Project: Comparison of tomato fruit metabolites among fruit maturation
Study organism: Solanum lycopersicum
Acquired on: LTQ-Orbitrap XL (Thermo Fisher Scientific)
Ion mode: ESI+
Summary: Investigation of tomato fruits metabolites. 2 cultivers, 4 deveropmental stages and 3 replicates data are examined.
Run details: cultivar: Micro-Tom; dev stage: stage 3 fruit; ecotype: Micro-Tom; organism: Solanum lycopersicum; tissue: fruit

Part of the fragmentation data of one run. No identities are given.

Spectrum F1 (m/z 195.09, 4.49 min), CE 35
176.89 100

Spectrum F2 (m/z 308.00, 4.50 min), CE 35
168.84 48
234.73 45
248.72 17
253.88 96
263.16 60
265.21 70
298.29 100

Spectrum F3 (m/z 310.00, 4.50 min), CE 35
160.85 5
227.92 3
250.01 2
288.84 4
289.95 4
291.15 3
291.76 33
292.51 100

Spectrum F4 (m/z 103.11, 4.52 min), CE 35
102.56 100

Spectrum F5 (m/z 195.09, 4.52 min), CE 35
176.80 49
181.17 100

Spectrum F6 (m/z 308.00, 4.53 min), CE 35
145.82 1
259.84 1
262.71 1
265.74 1
271.80 1
272.71 1
281.08 1
282.31 1
289.69 1
307.60 100

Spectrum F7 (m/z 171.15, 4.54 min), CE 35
170.65 100
171.64 2

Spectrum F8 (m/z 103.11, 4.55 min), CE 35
102.48 100
103.53 26

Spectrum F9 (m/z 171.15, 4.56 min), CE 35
161.91 100

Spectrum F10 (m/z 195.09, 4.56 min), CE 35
176.91 100

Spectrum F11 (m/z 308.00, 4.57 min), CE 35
144.00 16
230.75 6
234.80 5
262.13 84
262.91 26
265.72 23
281.02 11
284.02 9
287.14 9
289.31 100
289.98 53
290.71 84
291.93 7
298.93 5

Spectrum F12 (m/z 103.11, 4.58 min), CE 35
102.52 100
103.53 27

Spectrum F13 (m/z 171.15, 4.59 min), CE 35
170.62 100
171.55 2

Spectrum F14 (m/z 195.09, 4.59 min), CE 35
194.60 100

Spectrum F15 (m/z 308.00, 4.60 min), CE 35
226.86 12
233.74 17
261.81 23
262.90 9
265.80 8
271.73 12
273.71 3
277.74 24
290.74 100
299.28 17
305.15 3

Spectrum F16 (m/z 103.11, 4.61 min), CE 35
102.51 100

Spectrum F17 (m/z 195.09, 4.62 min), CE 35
194.56 100

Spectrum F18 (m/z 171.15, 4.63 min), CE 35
170.67 100
171.61 2

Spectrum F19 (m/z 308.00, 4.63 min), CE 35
210.80 4
242.27 5
262.72 10
271.13 7
284.87 8
289.80 44
290.73 100
298.28 16

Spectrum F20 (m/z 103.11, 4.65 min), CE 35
102.51 100
103.59 22

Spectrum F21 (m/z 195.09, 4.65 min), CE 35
176.87 100

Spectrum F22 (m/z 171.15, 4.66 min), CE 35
133.83 100

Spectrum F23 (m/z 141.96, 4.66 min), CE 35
141.44 100

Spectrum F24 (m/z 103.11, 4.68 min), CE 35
102.54 100
103.54 23

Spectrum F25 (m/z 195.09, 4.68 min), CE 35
194.65 100

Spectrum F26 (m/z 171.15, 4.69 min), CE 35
110.87 100
156.95 35

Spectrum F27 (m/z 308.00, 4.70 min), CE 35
140.85 14
244.82 20
248.72 24
249.97 100
254.93 41

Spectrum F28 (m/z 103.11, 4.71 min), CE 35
102.51 100
103.46 25

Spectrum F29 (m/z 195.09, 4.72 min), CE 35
194.65 100

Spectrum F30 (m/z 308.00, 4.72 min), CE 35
191.93 15
193.86 3
195.92 2
248.85 10
271.27 5
279.71 2
285.24 5
289.73 100
298.89 6

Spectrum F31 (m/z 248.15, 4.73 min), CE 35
224.82 1
229.67 100

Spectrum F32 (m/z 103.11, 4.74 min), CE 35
102.51 100
103.45 19

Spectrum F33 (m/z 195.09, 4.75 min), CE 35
176.89 100

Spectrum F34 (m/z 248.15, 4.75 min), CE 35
229.75 100
238.82 1

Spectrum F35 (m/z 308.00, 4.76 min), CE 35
194.88 54
243.80 21
250.10 64
263.94 61
270.28 28
271.30 98
272.76 100

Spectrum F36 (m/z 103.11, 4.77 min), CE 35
102.50 100
103.59 21

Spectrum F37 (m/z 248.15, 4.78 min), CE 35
229.69 100
230.81 16
239.28 1

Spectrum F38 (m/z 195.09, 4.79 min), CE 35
185.83 100

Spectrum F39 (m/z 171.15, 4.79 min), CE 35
170.64 100

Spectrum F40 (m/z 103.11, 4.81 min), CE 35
102.50 100
103.52 29
